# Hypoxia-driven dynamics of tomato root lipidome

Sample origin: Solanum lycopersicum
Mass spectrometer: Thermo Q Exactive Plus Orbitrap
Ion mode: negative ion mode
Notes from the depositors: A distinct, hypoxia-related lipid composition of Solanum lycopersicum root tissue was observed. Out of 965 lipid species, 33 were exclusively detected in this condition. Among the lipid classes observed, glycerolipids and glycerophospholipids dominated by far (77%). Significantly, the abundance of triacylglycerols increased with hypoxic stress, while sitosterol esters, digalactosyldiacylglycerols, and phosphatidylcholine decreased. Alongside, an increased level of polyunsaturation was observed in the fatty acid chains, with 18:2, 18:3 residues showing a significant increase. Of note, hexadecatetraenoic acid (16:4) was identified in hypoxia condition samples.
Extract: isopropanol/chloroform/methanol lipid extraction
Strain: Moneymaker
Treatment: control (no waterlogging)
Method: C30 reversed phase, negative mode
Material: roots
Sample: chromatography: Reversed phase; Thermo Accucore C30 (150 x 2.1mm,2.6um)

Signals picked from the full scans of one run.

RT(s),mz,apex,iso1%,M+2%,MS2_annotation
265,118.9229,1.2e6,-,-,
267,455.2376,2.2e6,28,4,
269,409.2320,1.6e7,26,4,
269,116.9196,2.7e6,-,-,
269,523.2249,1.3e6,33,-,
269,163.0322,1.2e6,10,7,
269,569.2147,1.0e6,41,10,
270,467.2704,1.8e6,35,5,
273,504.2040,1.4e6,40,-,
277,533.3208,7.5e6,37,4,
277,372.1247,1.6e6,24,5,
277,545.2482,1.3e6,38,-,
277,579.3264,1.2e6,39,7,
277,327.1270,1.1e6,-,-,
277,693.3038,1.1e6,54,17,
277,499.2426,1.0e6,36,-,
283,112.9842,1.5e7,-,-,
289,359.2165,2.6e6,23,5,
297,117.9178,8.8e5,-,-,
299,158.9745,2.5e7,-,-,
301,398.1403,1.1e6,25,5,
307,419.3017,3.4e6,26,4,
312,118.9229,1.3e6,-,-,
312,133.9224,1.2e6,-,-,
315,258.9008,3.6e6,-,-,
317,200.8583,1.8e6,-,-,
317,101.9323,1.0e6,-,-,
317,259.9007,8.5e5,-,-,
318,117.9178,9.8e5,-,-,
320,134.8934,1.0e6,-,-,
321,165.9781,2.3e7,7,8,
323,113.9249,1.6e6,-,-,
326,149.9358,1.2e6,-,-,
329,349.2420,1.3e6,18,-,
329,101.9323,9.3e5,-,-,
331,158.9745,3.5e7,-,-,
333,379.1584,2.4e6,21,4,
334,373.2321,3.5e6,22,3,
334,424.1562,2.3e6,26,5,
347,118.9229,1.2e6,-,-,
348,490.1882,2.1e6,32,-,
355,118.9228,1.1e6,-,-,
360,149.9358,1.1e6,-,-,
361,158.9745,1.9e7,-,-,
361,113.9249,1.4e6,-,-,
361,118.9230,1.2e6,-,-,
364,133.9224,1.0e6,-,-,
380,459.2908,1.4e6,32,-,
398,100.9322,7.0e6,-,-,
398,113.9249,1.4e6,-,-,
398,133.9224,1.1e6,-,-,
398,101.9323,9.1e5,-,-,
407,400.1560,3.1e6,24,4,
407,160.9729,1.2e6,-,-,
409,158.9745,3.8e7,-,-,
409,355.1584,4.3e6,19,2,
412,387.2478,5.7e6,24,4,
425,100.9322,7.4e6,-,-,
425,426.1719,2.1e6,29,4,
425,381.1741,1.9e6,23,5,
427,601.3837,6.3e6,43,8,
427,647.3894,1.4e6,45,11,
427,761.3666,9.1e5,68,26,
435,447.3329,6.3e6,25,4,
435,515.3198,9.2e5,30,-,
436,118.9230,1.2e6,-,-,
449,118.9228,1.1e6,-,-,
455,100.9322,7.4e6,-,-,
455,133.9224,1.3e6,-,-,
455,117.9177,1.0e6,-,-,
455,114.9327,8.3e5,-,-,
457,118.9228,1.1e6,-,-,
458,158.9744,2.7e7,-,-,
460,113.9249,1.6e6,-,-,
460,491.3205,1.0e6,32,-,
460,134.8934,1.0e6,-,-,
462,477.2945,2.3e7,33,4,
462,523.3000,2.8e6,37,-,
462,591.2876,1.3e6,39,6,
462,637.2776,1.2e6,50,12,
462,547.3431,1.1e6,36,11,
468,118.9230,1.2e6,-,-,
470,117.9177,8.4e5,-,-,
471,487.3001,1.1e6,32,-,
474,401.2632,4.1e6,24,4,
474,113.9249,1.5e6,-,-,
481,149.9358,1.1e6,-,-,
482,158.9744,3.2e7,-,-,
495,118.9230,9.5e5,-,-,
517,118.9230,9.7e5,-,-,
530,493.3359,1.9e6,33,4,
532,100.9322,7.8e6,-,-,
532,415.2791,2.8e6,30,4,
532,428.1872,1.9e6,25,5,
533,117.9178,9.2e5,-,-,
538,158.9745,4.2e7,3,3,
538,100.9322,7.8e6,-,-,
538,159.9746,4.8e6,9,1,
538,383.1897,2.8e6,23,3,
538,156.9800,2.2e6,4,10,
538,117.9350,1.8e6,-,-,
538,113.9249,1.6e6,-,-,
538,134.8934,1.3e6,-,-,
538,101.9323,1.1e6,-,-,
538,114.9327,9.0e5,-,-,
546,117.9178,9.1e5,-,-,
554,112.9842,2.6e7,-,-,
554,134.8936,1.4e6,-,-,
554,137.0233,1.0e6,7,-,
554,187.0969,9.0e5,8,-,
560,715.4520,1.0e6,48,13,
562,669.4463,3.6e6,51,11,
565,736.4928,1.3e6,49,12,C41H72NO8P [M-H]-
565,536.3723,9.7e5,32,5,
567,789.4799,2.5e6,45,14,
568,101.9323,8.5e5,-,-,
570,409.3113,4.5e6,31,5,
580,515.3314,1.1e6,35,4,
580,118.9228,8.7e5,-,-,
589,543.2876,1.1e6,29,5,
591,429.2944,1.4e7,27,3,
591,100.9322,6.5e6,-,-,
591,475.3001,1.8e6,29,4,
591,589.2775,1.2e6,41,11,
592,158.9745,2.2e7,-,-,
597,117.9350,1.6e6,-,-,
597,118.9229,9.0e5,-,-,
599,791.4957,1.5e6,50,15,
610,569.3784,8.9e5,45,6,
613,822.5296,7.8e6,51,14,PC 36:6; C44H76NO8P [M+HCOO]-
618,855.5033,1.3e6,54,14,PI 36:5; C45H77O13P [M-H]-
620,981.5796,3.3e6,55,18,
623,158.9744,2.0e7,-,-,
623,738.5084,2.6e6,48,13,
625,100.9322,6.3e6,-,-,
625,113.9249,1.2e6,-,-,
626,134.8934,8.3e5,-,-,
631,545.3572,2.8e7,39,6,
631,591.3628,6.3e6,41,7,
631,705.3402,1.6e6,55,17,
633,659.3505,1.6e6,42,11,
637,734.4771,7.5e6,45,11,C41H70NO8P [M-H]-
639,355.3220,8.3e5,27,-,
647,764.4875,1.6e6,42,12,
649,100.9322,6.3e6,-,-,
650,145.9225,1.8e6,10,-,
653,212.9104,1.5e6,-,-,
653,200.8583,1.0e6,-,-,
653,118.9228,1.0e6,-,-,
655,117.9350,1.5e6,-,-,
655,798.5296,9.1e5,48,15,
658,113.9249,1.3e6,-,-,
663,258.9008,1.9e6,-,-,
665,158.9744,2.3e7,-,-,
665,100.9322,6.0e6,-,-,
665,113.9249,1.3e6,-,-,
666,133.9224,1.0e6,-,-,
666,118.9232,8.4e5,-,-,
681,786.5296,9.5e5,45,12,
683,824.5452,2.1e7,50,14,PC 36:5; C44H78NO8P [M+HCOO]-
685,831.5032,5.4e6,47,13,PI 34:3; C43H77O13P [M-H]-
686,877.2158,1.2e6,86,68,
686,857.5187,1.2e6,50,16,
688,819.5273,6.0e6,51,15,
693,808.5139,8.9e5,55,11,
694,258.9008,1.4e6,-,-,
696,117.9350,1.3e6,-,-,
696,783.5145,1.2e6,53,15,
699,113.9249,9.3e5,-,-,
699,569.3784,9.2e5,39,-,
701,543.3628,2.0e6,36,5,
710,736.4927,2.2e7,44,11,PE 36:5; C41H72NO8P [M-H]-
715,743.4874,3.7e6,45,11,PG 34:3; C40H73O10P [M-H]-
717,457.3260,5.6e6,29,4,
717,766.5031,1.4e6,49,12,
717,503.3316,9.9e5,30,3,
720,133.9224,8.7e5,-,-,
723,113.9249,1.2e6,-,-,
725,158.9744,2.7e7,3,3,
725,325.0589,3.6e6,17,9,
725,156.9800,1.4e6,-,-,
726,845.5188,2.5e6,48,14,PI 35:3; C44H79O13P [M-H]-
728,758.5426,1.7e7,46,12,C41H76NO11-
728,159.9746,3.2e6,10,1,
728,872.5199,2.0e6,58,23,
728,339.2330,1.1e6,-,-,
728,712.5351,1.1e6,42,12,
734,115.9194,2.4e7,0,7,
734,144.9223,1.5e7,-,-,
734,116.9272,1.4e7,-,-,
734,132.9222,7.8e6,-,-,
734,100.9322,6.0e6,-,-,
734,133.9224,8.8e5,-,-,
737,117.9350,1.6e6,-,-,
737,118.9228,8.7e5,-,-,
739,258.9008,2.0e6,-,-,
741,116.9196,2.8e6,-,-,
741,145.9225,1.6e6,-,-,
741,212.9104,1.4e6,-,-,
741,113.9249,1.2e6,-,-,
741,200.8583,1.1e6,-,-,
744,686.4770,1.0e6,38,8,
750,465.3738,8.9e5,38,7,
755,788.5453,1.6e6,47,13,PC 33:2; C41H78NO8P [M+HCOO]-
757,757.5030,8.7e5,47,11,PG 35:3; C41H75O10P [M-H]-
759,826.5608,2.5e7,48,14,
759,833.5188,9.7e6,47,14,PI 34:2; C43H79O13P [M-H]-
760,800.5452,7.4e6,48,13,PC 34:3; C42H78NO8P [M+HCOO]-
764,821.5428,1.6e6,47,16,
766,810.5299,8.9e5,47,12,
772,772.5585,2.6e6,44,13,C42H78NO11-
777,325.0589,4.2e6,18,10,
779,258.9008,1.1e6,-,-,
780,134.8934,1.3e6,-,-,
780,951.2346,9.4e5,96,79,
785,134.8935,9.5e5,-,-,
789,700.4928,1.3e6,-,-,PE 33:2; C38H72NO8P [M-H]-
790,738.5085,2.3e7,45,11,PE 36:4; C41H74NO8P [M-H]-
790,745.5030,6.7e6,44,11,PG 34:2; C40H75O10P [M-H]-
792,742.5030,1.4e6,50,11,
793,712.4928,1.1e7,41,10,PE 34:3; C39H72NO8P [M-H]-
796,782.6385,9.9e5,45,13,
802,840.5764,1.8e6,48,14,
803,847.5344,4.7e6,47,14,PI 35:2; C44H81O13P [M-H]-
805,814.5609,4.4e6,51,13,PC 35:3; C43H80NO8P [M+HCOO]-
808,700.4927,1.5e6,41,10,PE 33:2; C38H72NO8P [M-H]-
816,740.5469,2.8e6,40,12,
818,113.9249,8.9e5,-,-,
822,115.9194,2.1e7,0,7,
822,158.9745,2.1e7,3,3,
822,116.9272,1.2e7,0,6,
822,144.9223,1.1e7,1,1,
822,132.9222,6.7e6,-,-,
822,159.9746,2.4e6,11,-,
822,116.9196,2.3e6,7,13,
822,117.9350,1.4e6,-,-,
822,145.9225,1.4e6,10,2,
822,113.9249,9.4e5,-,-,
824,100.9322,5.1e6,-,-,
824,258.9008,1.7e6,-,-,
824,212.9104,1.4e6,-,-,
824,156.9800,1.1e6,-,-,
824,200.8583,9.6e5,-,-,
826,759.5185,1.9e6,47,12,PG 35:2; C41H77O10P [M-H]-
837,726.5085,1.6e6,47,12,
840,802.5608,2.4e7,47,13,
846,823.5581,1.3e6,50,15,
847,961.6107,1.5e6,53,18,
847,786.5294,1.0e6,50,14,
853,828.5763,4.8e6,47,14,
856,575.5385,1.2e7,37,7,
856,643.5262,2.4e6,39,7,
856,805.5714,1.8e6,59,21,
858,689.5162,1.9e6,48,13,
858,116.9196,1.3e6,9,-,
861,115.9193,1.4e7,-,-,
861,116.9272,8.0e6,-,-,
861,144.9223,7.5e6,1,1,
861,132.9222,4.4e6,-,-,
861,100.9322,3.2e6,-,-,
861,116.9196,1.7e6,7,12,
861,117.9350,1.1e6,-,-,
861,117.9273,9.7e5,7,9,
862,797.6047,1.0e6,46,13,
862,212.9103,8.4e5,-,-,
870,721.5028,1.1e6,40,11,PG 32:0; C38H75O10P [M-H]-
877,714.5083,3.6e7,43,10,PE 34:2; C39H74NO8P [M-H]-
882,537.4314,2.4e6,39,8,
884,740.5241,1.6e6,44,13,PE 36:3; C41H76NO8P [M-H]-
886,817.5799,3.5e6,-,-,
888,816.5764,7.2e6,-,-,PC 35:2; C43H82NO8P [M+HCOO]-
888,818.5829,9.8e5,20,4,
900,842.5922,1.8e6,50,15,
903,158.9745,1.7e7,-,-,
903,709.5523,2.2e6,43,10,
910,258.9008,1.4e6,-,-,
911,113.9249,8.6e5,-,-,
915,735.5188,9.6e5,36,10,PG 33:0; C39H77O10P [M-H]-
923,728.5240,1.2e7,43,11,PE 35:2; C40H76NO8P [M-H]-
934,799.5583,1.2e6,50,15,
940,804.5766,2.9e6,46,13,
947,521.4365,4.5e6,40,9,
947,113.9249,8.7e5,-,-,
954,830.5923,1.3e6,47,13,PC 36:2; C44H84NO8P [M+HCOO]-
962,212.9104,2.1e6,-,-,
962,258.9008,1.9e6,-,-,
962,200.8583,1.1e6,-,-,
964,113.9249,9.9e5,-,-,
964,118.9229,8.4e5,-,-,
975,716.5241,8.8e5,48,14,PE 34:1; C39H76NO8P [M-H]-
979,830.5924,3.4e6,51,14,PC 36:2; C44H84NO8P [M+HCOO]-
986,818.5925,1.4e6,54,17,
996,134.8935,9.4e5,-,-,
997,133.9224,8.5e5,-,-,
999,200.8583,1.6e6,-,-,
999,113.9249,1.2e6,-,-,
1000,100.9322,5.9e6,-,-,
1015,742.5398,4.2e6,47,11,
1021,113.9249,1.1e6,-,-,
1023,118.9232,8.9e5,-,-,
1028,873.6341,1.7e6,67,24,
1028,919.6400,8.7e5,70,26,
1050,743.4833,9.1e5,55,15,
1052,113.9249,1.1e6,-,-,
1083,133.9224,8.8e5,-,-,
1093,593.4942,6.1e6,45,10,
1093,100.9322,5.8e6,-,-,
1093,258.9008,2.7e6,-,-,
1093,937.5342,1.7e6,72,41,
1093,134.8935,1.5e6,-,-,
1095,158.9745,2.4e7,3,3,
1095,159.9746,2.8e6,-,-,
1095,156.9800,1.3e6,-,-,
1099,113.9249,1.2e6,-,-,
1101,116.9272,1.4e7,-,-,
1101,100.9322,5.7e6,-,-,
1101,117.9350,1.8e6,-,-,
1101,133.9224,8.8e5,-,-,
1109,100.9322,5.6e6,-,-,
1114,657.5316,1.9e6,44,10,
1135,118.9229,1.0e6,-,-,
1141,113.9249,1.0e6,-,-,
1157,770.5710,2.5e6,45,12,
1163,118.9230,1.1e6,-,-,
1167,113.9249,1.0e6,-,-,
1183,100.9322,5.5e6,-,-,
1187,577.4992,4.9e6,44,10,
1195,941.6965,1.6e6,70,26,
1195,113.9249,1.0e6,-,-,
1195,987.7023,8.4e5,70,31,
1211,796.5865,1.1e6,50,14,PE 40:3; C45H84NO8P [M-H]-
1218,133.9224,9.1e5,-,-,
1226,212.9104,3.5e6,-,-,
1227,325.0589,2.9e6,17,9,
1227,784.5866,2.7e6,47,12,PE 39:2; C44H84NO8P [M-H]-
1229,117.9350,1.8e6,-,-,
1229,133.9224,9.5e5,12,-,
1231,682.5995,3.3e6,45,11,
1231,888.6787,2.0e6,56,17,C49H94NO12-
1231,145.9225,1.6e6,10,-,
1232,115.9194,2.4e7,1,8,
1232,116.9272,1.5e7,-,-,
1232,144.9223,1.4e7,-,-,
1232,132.9222,8.1e6,-,-,
1232,100.9322,6.1e6,-,-,
1232,116.9196,2.7e6,-,-,
1232,113.9249,1.2e6,-,-,
1232,796.5769,1.1e6,51,18,
1232,750.5870,8.9e5,41,11,
1235,134.8934,1.4e6,-,-,
1239,811.5458,1.2e6,64,18,
1239,113.9249,1.0e6,-,-,
1250,134.8935,9.3e5,-,-,
1253,685.5628,5.1e6,44,11,
1258,886.6548,1.2e6,51,15,PC 40:2; C48H92NO8P [M+HCOO]-
1269,112.9842,3.2e7,-,-,
1274,258.9008,1.3e6,-,-,
1274,113.9249,9.7e5,-,-,
1285,100.9322,5.3e6,-,-,
1285,159.9747,2.4e6,-,-,
1295,798.6023,5.2e6,49,13,PE 40:2; C45H86NO8P [M-H]-
1303,696.6153,1.0e6,42,11,
1311,113.9249,8.8e5,-,-,
1315,113.9249,8.6e5,-,-,
1320,726.6260,1.6e6,48,14,C43H84NO7-
1344,113.9249,8.8e5,-,-,
1346,824.6181,2.0e6,54,15,PE 42:3; C47H88NO8P [M-H]-
1362,812.6179,3.0e6,53,14,PE 41:2; C46H88NO8P [M-H]-
1368,158.9745,1.9e7,-,-,
1368,113.9249,8.7e5,-,-,
1372,778.6184,1.6e6,50,12,
1372,824.6085,1.4e6,62,21,
1373,710.6310,7.1e6,48,12,C43H84NO6-
1375,113.9249,8.4e5,-,-,
1378,728.6418,2.2e6,45,13,C43H86NO7-
1381,134.8935,9.2e5,-,-,
1386,713.5943,4.4e6,46,12,
1392,914.6862,1.7e6,60,19,PC 42:2; C50H96NO8P [M+HCOO]-
1409,369.2185,2.6e6,23,-,C22H29N2O3-
1409,258.9009,1.1e6,-,-,
1417,857.6517,2.7e6,58,19,
1423,831.6363,9.2e5,59,17,
1426,633.5620,1.1e6,47,13,
1426,826.6336,7.4e6,53,15,PE 42:2; C47H90NO8P [M-H]-
1430,712.6467,2.1e6,50,12,C43H86NO6-
1432,857.6517,1.1e6,56,17,
1432,666.6050,1.0e6,42,9,
1434,158.9745,1.7e7,-,-,
1434,115.9194,1.6e7,-,-,
1434,159.9747,1.9e6,10,-,
1434,145.9225,9.9e5,-,-,
1434,113.9249,8.4e5,-,-,
1435,258.9009,8.5e5,-,-,
1437,724.6468,2.7e6,51,12,C44H86NO6-
1443,116.9272,1.2e7,-,-,
1443,132.9223,5.7e6,-,-,
1443,100.9322,4.1e6,-,-,
1443,369.2185,3.4e6,25,-,
1443,212.9104,2.7e6,-,-,
1443,116.9196,1.9e6,-,-,
